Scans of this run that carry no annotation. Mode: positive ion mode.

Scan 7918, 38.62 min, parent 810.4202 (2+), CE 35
INTENSE: m/z 680.0436 736.5627 788.2363
MODERATE: m/z 666.0264 722.5920 737.4411 1065.4211 1164.5538 1165.5244 1221.4758

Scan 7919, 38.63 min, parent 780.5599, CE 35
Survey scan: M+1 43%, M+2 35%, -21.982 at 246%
INTENSE: m/z 500.4127 597.4094 721.3196
MODERATE: m/z 379.3257 502.4675 518.4117 520.4827 546.2658 681.5950 771.1855

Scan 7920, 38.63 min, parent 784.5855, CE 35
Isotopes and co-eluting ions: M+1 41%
INTENSE: m/z 502.5986 503.3129 504.4973 520.3087 521.4813 522.4451 559.6404 601.3260 622.5689 693.2466

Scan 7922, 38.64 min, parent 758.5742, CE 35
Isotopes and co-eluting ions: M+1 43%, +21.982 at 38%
INTENSE: m/z 478.3893 496.5197 502.4235 573.2242 603.6899 667.7651
MODERATE: m/z 281.0227 554.4647

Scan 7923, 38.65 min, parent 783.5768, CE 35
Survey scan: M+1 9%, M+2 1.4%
INTENSE: m/z 502.2573 503.3041 520.4475 553.6913 647.0210
MODERATE: m/z 521.1949 530.6763 587.5480 599.6122 765.0826

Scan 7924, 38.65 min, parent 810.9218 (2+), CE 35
INTENSE: m/z 680.1292 736.5491 788.0390
MODERATE: m/z 665.7502 722.6144 737.4571 793.1909 1065.4725 1164.4487 1165.5034

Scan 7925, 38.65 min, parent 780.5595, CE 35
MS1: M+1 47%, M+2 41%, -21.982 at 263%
INTENSE: m/z 500.0908 502.3960 520.1597 721.2677 762.5786
MODERATE: m/z 379.4109 455.2682 489.3269 597.2885 697.4496

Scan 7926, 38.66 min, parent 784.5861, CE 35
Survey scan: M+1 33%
INTENSE: m/z 502.5306 503.7129 504.3665 506.3768 520.4059 522.3688 670.4982 726.5901 749.5392 752.2559

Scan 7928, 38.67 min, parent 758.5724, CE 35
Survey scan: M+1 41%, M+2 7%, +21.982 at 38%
INTENSE: m/z 478.4451 496.3585 502.2378 573.5204 575.1958
MODERATE: m/z 422.1225 520.4097 617.3699 699.5995

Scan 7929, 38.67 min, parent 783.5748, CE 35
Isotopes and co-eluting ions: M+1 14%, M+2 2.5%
INTENSE: m/z 502.2648 503.3090 521.2593 737.3124
MODERATE: m/z 445.7065 446.5137 520.5710 600.4467

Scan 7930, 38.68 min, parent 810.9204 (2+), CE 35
INTENSE: m/z 680.0421 722.6392 736.3259 736.9799 788.1304 1164.4672
MODERATE: m/z 665.8116 1065.4500 1165.5756 1221.5723

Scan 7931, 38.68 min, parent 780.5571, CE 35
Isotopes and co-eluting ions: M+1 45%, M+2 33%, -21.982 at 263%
INTENSE: m/z 500.1843 502.1776 597.5557 721.2690
MODERATE: m/z 352.4005 568.4715 613.5072 671.4814 694.5551 762.4178

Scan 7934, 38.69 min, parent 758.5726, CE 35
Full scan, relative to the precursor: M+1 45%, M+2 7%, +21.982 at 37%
INTENSE: m/z 455.3591 478.5027 496.5266 502.5025
MODERATE: m/z 717.8120

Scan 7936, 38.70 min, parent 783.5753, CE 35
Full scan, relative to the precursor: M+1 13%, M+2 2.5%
INTENSE: m/z 502.4255 503.3326 520.2574 521.3898 547.4396
MODERATE: m/z 572.4136 599.2316 621.3148 723.6374 724.6163

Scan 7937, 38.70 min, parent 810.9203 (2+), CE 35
INTENSE: m/z 679.7940 680.5206 736.5681
MODERATE: m/z 665.7746 722.6143 737.3953 788.0533 1164.5000 1165.5322 1221.5208

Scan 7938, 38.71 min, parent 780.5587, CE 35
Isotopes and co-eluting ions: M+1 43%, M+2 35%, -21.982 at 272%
INTENSE: m/z 500.7357 597.5207 721.3891
MODERATE: m/z 455.9581 510.4287 518.3942 634.9993 651.6283 762.4104 763.3212

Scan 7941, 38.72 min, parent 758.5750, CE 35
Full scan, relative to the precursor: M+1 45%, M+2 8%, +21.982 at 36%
INTENSE: m/z 478.4008 496.2381 502.3851 520.0269 575.6159 594.0829
MODERATE: m/z 419.2368 544.5530 573.3169 698.1349

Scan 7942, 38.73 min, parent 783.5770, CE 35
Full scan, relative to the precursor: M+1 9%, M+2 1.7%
INTENSE: m/z 502.4289 503.4592 520.3533 521.4576 556.6138 558.6669
MODERATE: m/z 440.9893 600.5593 662.4140 723.1637

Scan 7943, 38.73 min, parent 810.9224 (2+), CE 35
INTENSE: m/z 680.0739 722.6784 736.3503 737.0041 788.0853 1164.5156
MODERATE: m/z 665.8361 793.1283 1065.4431 1165.5419

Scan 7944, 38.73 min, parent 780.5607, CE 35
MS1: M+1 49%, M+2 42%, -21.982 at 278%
INTENSE: m/z 492.3999 500.2512 502.2660 518.1884 597.3297 639.4448 698.0606 721.3051
MODERATE: m/z 697.4061 762.3893

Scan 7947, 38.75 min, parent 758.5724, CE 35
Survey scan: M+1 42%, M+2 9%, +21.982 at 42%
INTENSE: m/z 478.3371 495.6962 496.4271 502.4659 573.5293
MODERATE: m/z 520.5859 585.1699 586.7374 603.4954 741.2734

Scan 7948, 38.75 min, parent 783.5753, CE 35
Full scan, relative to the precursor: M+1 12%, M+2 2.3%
INTENSE: m/z 502.2896 504.5811 520.0214 521.3274
MODERATE: m/z 501.3590 503.2842 574.4302 600.2698 723.5334 724.6897

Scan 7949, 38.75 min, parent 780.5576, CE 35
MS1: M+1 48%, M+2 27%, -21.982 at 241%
INTENSE: m/z 500.2708 520.1182 549.3481 597.4990 697.4444 721.3482
MODERATE: m/z 502.5875 518.5122 651.6230 709.3303

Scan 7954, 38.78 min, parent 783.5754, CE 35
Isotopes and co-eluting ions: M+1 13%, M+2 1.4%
INTENSE: m/z 502.4855 503.3106 520.2878 521.5184
MODERATE: m/z 563.6851 600.6548 629.8471 652.3901 698.6220 743.8976

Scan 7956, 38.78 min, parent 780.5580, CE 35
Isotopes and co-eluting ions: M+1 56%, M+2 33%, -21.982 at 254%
INTENSE: m/z 500.2775 502.2867 518.3953 597.3881 721.3550 762.9723
MODERATE: m/z 520.3017 548.0671 553.3233 608.6729

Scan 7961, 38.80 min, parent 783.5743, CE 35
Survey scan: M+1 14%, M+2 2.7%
INTENSE: m/z 501.3087 502.3721 503.5603 520.2177 521.3879 571.2906 600.4481 741.4454
MODERATE: m/z 481.4898 500.3647

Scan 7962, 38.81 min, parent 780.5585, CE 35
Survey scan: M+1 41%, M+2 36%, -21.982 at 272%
INTENSE: m/z 500.2643 502.4744 518.3165 597.4517 721.3856
MODERATE: m/z 520.3460 575.8955 697.4378 762.4964
FAINT: m/z 656.7894

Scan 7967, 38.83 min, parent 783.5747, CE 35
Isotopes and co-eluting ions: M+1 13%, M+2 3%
INTENSE: m/z 502.2620 503.3674 521.3495 756.2439
MODERATE: m/z 334.2116 520.2560 599.3666 600.5334 621.2824 725.5191

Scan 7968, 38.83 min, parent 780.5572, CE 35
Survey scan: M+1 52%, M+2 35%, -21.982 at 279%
INTENSE: m/z 500.3339 502.4181 518.2935 520.2020 553.6887 597.4332 697.1143 721.3765
MODERATE: m/z 498.3125 576.5059

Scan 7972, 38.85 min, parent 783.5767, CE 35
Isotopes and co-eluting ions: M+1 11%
INTENSE: m/z 502.1793 503.4307 520.1670 521.1294 599.7485
MODERATE: m/z 301.1569 308.7890 723.4524
FAINT: m/z 555.9757

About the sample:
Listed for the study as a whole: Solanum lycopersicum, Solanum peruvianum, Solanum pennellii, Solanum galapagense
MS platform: LTQ-FT (Thermo Fisher Scientific)
This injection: cultivar: LA1408; tissue: fruit; organism: Solanum galapagense
Title: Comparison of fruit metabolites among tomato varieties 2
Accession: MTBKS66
